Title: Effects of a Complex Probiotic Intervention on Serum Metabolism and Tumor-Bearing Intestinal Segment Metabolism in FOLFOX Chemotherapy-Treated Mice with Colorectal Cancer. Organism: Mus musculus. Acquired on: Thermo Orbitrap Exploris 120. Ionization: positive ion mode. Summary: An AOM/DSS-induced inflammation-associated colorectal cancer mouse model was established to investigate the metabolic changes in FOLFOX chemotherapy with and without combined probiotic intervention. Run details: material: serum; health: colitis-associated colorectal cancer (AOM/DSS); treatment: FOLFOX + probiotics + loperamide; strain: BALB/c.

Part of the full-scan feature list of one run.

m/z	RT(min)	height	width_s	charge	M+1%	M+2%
140.118	0.52	4.0e5	7	-	-	-
559.472	0.52	3.7e5	3	-	-	-
760.675	0.52	3.1e5	4	-	-	-
113.071	0.52	2.5e5	5	-	-	-
900.684	0.53	2.7e6	3	1	60	-
86.953	0.53	2.1e6	5	-	-	-
111.055	0.53	1.5e6	7	-	-	-
177.066	0.53	1.3e6	3	-	-	-
702.564	0.53	1.1e6	9	-	-	-
219.174	0.53	8.9e5	3	-	-	-
116.071	0.53	7.5e5	3	-	-	-
714.551	0.53	5.1e5	4	-	-	-
684.203	0.53	4.0e5	13	-	-	-
158.012	0.53	3.3e5	8	-	-	-
84.081	0.53	2.9e5	13	-	-	-
844.621	0.54	3.5e6	3	-	-	-
894.693	0.54	3.1e6	3	1	53	21
84.397	0.54	2.7e6	7	-	-	-
86.060	0.54	1.9e6	4	-	-	-
878.572	0.54	1.6e6	3	-	-	-
140.002	0.54	7.8e5	8	-	-	-
840.588	0.54	7.8e5	3	-	-	-
84.044	0.54	2.1e5	5	-	-	-
89.843	0.56	2.7e6	2	-	-	-
892.678	0.56	2.3e6	2	-	-	-
90.957	0.56	2.2e6	3	-	-	-
87.842	0.56	1.5e6	3	-	-	-
842.604	0.56	1.0e6	3	-	-	-
92.621	0.57	3.2e6	3	-	-	-
870.692	0.57	3.1e6	3	1	49	-
88.290	0.57	2.4e6	3	-	-	-
91.625	0.57	2.0e6	3	-	-	-
520.333	0.57	1.9e6	3	-	-	-
802.574	0.57	1.9e6	2	-	-	-
86.285	0.57	1.7e6	3	-	-	-
87.176	0.57	1.3e6	8	-	-	-
88.066	0.57	1.2e6	3	-	-	-
88.514	0.57	1.2e6	3	-	-	-
88.177	0.57	5.1e5	3	-	-	-
846.535	0.58	3.3e6	3	-	-	-
828.689	0.58	2.7e6	3	1	57	40
764.559	0.58	2.6e6	3	1	49	-
828.643	0.58	2.3e6	3	-	-	-
88.510	0.58	2.1e6	3	-	-	-
738.543	0.58	1.9e6	3	-	-	-
744.628	0.58	1.4e6	2	-	-	-
83.618	0.58	1.1e6	3	-	-	-
202.652	0.58	1.0e6	3	-	-	-
774.637	0.59	3.5e6	2	1	32	-
302.305	0.59	2.8e6	5	-	-	-
90.403	0.59	2.7e6	3	-	-	-
801.656	0.59	2.6e6	5	-	-	-
802.669	0.59	2.5e6	6	1	53	-
90.515	0.59	2.1e6	3	-	-	-
85.399	0.59	1.5e6	3	-	-	-
89.069	0.59	1.4e6	3	-	-	-
90.627	0.59	1.1e6	3	-	-	-
88.958	0.60	3.4e6	3	-	-	-
787.680	0.60	2.9e6	7	-	-	-
87.736	0.60	2.9e6	4	-	-	-
740.559	0.60	1.7e6	6	-	-	-
196.652	0.60	1.3e6	6	-	-	-
718.573	0.61	3.3e6	7	1	47	-
87.398	0.61	2.6e6	7	-	-	-
794.566	0.61	2.6e6	3	-	-	-
85.955	0.61	1.9e6	5	-	-	-
86.067	0.61	5.7e5	5	-	-	-
760.700	0.62	3.5e6	3	-	-	-
86.728	0.62	1.9e6	4	-	-	-
784.077	0.62	1.8e6	4	-	-	-
828.612	0.62	1.7e6	4	-	-	-
84.062	0.62	1.4e6	4	-	-	-
189.894	0.62	8.6e5	3	-	-	-
754.537	0.62	8.5e5	4	-	-	-
84.733	0.63	3.5e6	4	-	-	-
768.552	0.63	3.4e6	5	-	-	-
726.538	0.63	2.6e6	6	1	44	-
189.645	0.63	2.5e6	4	-	-	-
771.066	0.63	1.9e6	3	-	-	-
189.767	0.63	1.9e6	3	-	-	-
766.534	0.63	1.7e6	4	-	-	-
703.543	0.63	1.6e6	7	-	-	-
822.549	0.63	1.4e6	3	-	-	-
764.524	0.63	1.3e6	5	-	-	-
193.098	0.63	1.2e6	4	-	-	-
190.148	0.63	1.1e6	3	-	-	-
189.639	0.63	1.0e6	4	-	-	-
190.018	0.63	1.0e6	3	-	-	-
88.503	0.63	1.0e6	3	-	-	-
86.840	0.63	9.8e5	4	-	-	-
81.395	0.64	1.1e6	4	-	-	-
82.729	0.64	1.1e6	4	-	-	-
81.842	0.64	9.4e5	5	-	-	-
740.518	0.65	1.4e6	5	-	-	-
778.049	0.65	1.3e6	3	-	-	-
758.065	0.65	1.0e6	3	-	-	-
398.761	0.67	1.3e6	3	2	40	-
428.777	0.67	1.1e6	2	2	42	-
342.336	0.67	6.3e5	3	-	-	-
608.387	0.67	5.7e5	7	-	-	-
